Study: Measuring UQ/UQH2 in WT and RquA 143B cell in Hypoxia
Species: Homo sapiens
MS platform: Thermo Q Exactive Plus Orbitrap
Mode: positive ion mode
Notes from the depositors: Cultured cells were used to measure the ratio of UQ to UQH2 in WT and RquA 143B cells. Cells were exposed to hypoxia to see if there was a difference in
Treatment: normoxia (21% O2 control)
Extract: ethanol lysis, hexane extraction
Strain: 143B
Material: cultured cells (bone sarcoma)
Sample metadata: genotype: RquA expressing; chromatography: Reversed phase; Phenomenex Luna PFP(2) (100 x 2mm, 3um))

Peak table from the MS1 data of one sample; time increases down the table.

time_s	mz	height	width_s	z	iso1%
476	766.560	4.7e4	1	-	-
476	830.564	3.2e4	34	-	-
476	824.644	3.7e4	10	-	-
477	848.667	3.0e4	33	-	-
477	629.636	6.4e4	6	-	-
477	800.664	3.8e4	2	-	-
478	790.640	3.5e4	3	-	-
479	896.889	3.4e4	2	-	-
479	781.567	3.8e4	7	-	-
479	638.623	4.1e4	2	-	-
480	857.748	3.1e4	14	-	-
481	719.820	3.1e4	25	-	-
481	842.674	3.3e4	3	-	-
481	628.629	1.5e5	10	-	-
482	867.787	4.7e4	7	-	-
482	842.660	3.2e4	1	-	-
482	776.633	4.8e4	35	-	-
482	790.640	3.1e4	4	-	-
482	896.892	3.4e4	7	-	-
483	800.663	4.0e4	2	-	-
483	824.667	3.9e4	1	-	-
484	747.839	5.1e4	22	1	33
484	606.632	3.2e4	5	-	-
485	733.835	1.1e5	28	-	-
485	870.870	3.6e4	29	-	-
485	629.637	6.8e4	15	-	-
486	746.833	8.5e4	22	-	-
486	844.621	4.1e4	106	-	-
486	896.879	3.1e4	1	-	-
487	781.568	3.7e4	14	-	-
487	806.573	3.9e4	101	-	-
487	896.889	3.7e4	7	-	-
489	800.641	4.0e4	6	-	-
490	766.566	4.7e4	19	-	-
490	896.878	3.1e4	1	-	-
490	606.632	3.3e4	2	-	-
491	841.766	1.0e5	8	-	-
491	842.789	5.5e4	5	-	-
491	857.743	3.4e4	5	-	-
491	867.792	3.0e4	5	-	-
492	628.629	1.4e5	23	-	-
492	817.659	3.5e4	59	-	-
493	776.657	4.4e4	3	-	-
493	737.550	3.3e4	45	-	-
494	824.645	3.8e4	1	1	55
495	746.824	5.0e4	1	-	-
496	790.643	4.0e4	12	-	-
496	824.667	4.7e4	10	-	-
496	812.638	8.0e4	7	1	29
496	746.845	5.2e4	1	-	-
496	618.626	3.9e4	4	-	-
496	897.734	3.7e4	7	-	-
496	922.308	3.1e4	10	-	-
499	920.310	3.8e4	10	-	-
499	776.656	5.9e4	5	-	-
499	766.566	5.0e4	6	-	-
499	606.617	3.2e4	6	-	-
499	893.687	3.1e4	5	-	-
499	830.563	3.1e4	9	-	-
499	921.312	3.5e4	12	-	-
500	812.638	6.1e4	1	-	-
501	618.625	3.9e4	11	-	-
501	879.751	3.2e4	2	-	-
502	800.663	5.0e4	18	-	-
503	746.826	5.9e4	12	-	-
503	776.632	5.0e4	7	-	-
504	776.656	5.2e4	2	-	-
504	629.637	6.5e4	17	-	-
505	824.666	4.0e4	1	-	-
506	766.565	5.3e4	4	-	-
506	896.890	3.3e4	12	-	-
506	818.594	5.0e4	75	-	-
507	776.655	5.1e4	1	-	-
507	895.719	4.1e4	10	-	-
507	897.728	3.9e4	11	-	-
507	893.697	3.4e4	7	-	-
507	879.748	3.4e4	1	-	-
507	881.760	3.0e4	22	1	81
507	628.623	1.1e5	2	-	-
508	628.631	1.2e5	4	-	-
508	776.656	4.6e4	2	-	-
509	800.640	4.2e4	1	-	-
510	800.662	4.3e4	1	-	-
511	800.641	3.7e4	1	-	-
512	776.634	4.5e4	45	-	-
512	824.643	4.5e4	9	-	-
512	848.665	3.4e4	52	-	-
513	937.823	5.8e4	13	1	68
513	800.641	3.8e4	1	-	-
514	618.627	4.5e4	72	-	-
514	800.664	4.4e4	2	-	-
515	893.702	3.7e4	5	1	63
515	879.754	3.2e4	5	-	-
515	953.790	3.0e4	15	1	71
516	643.663	2.9e4	13	-	-
516	628.630	1.5e5	12	1	45
516	800.642	4.8e4	33	-	-
516	842.663	4.1e4	25	-	-
516	824.644	4.1e4	1	-	-
516	627.627	4.0e4	43	-	-
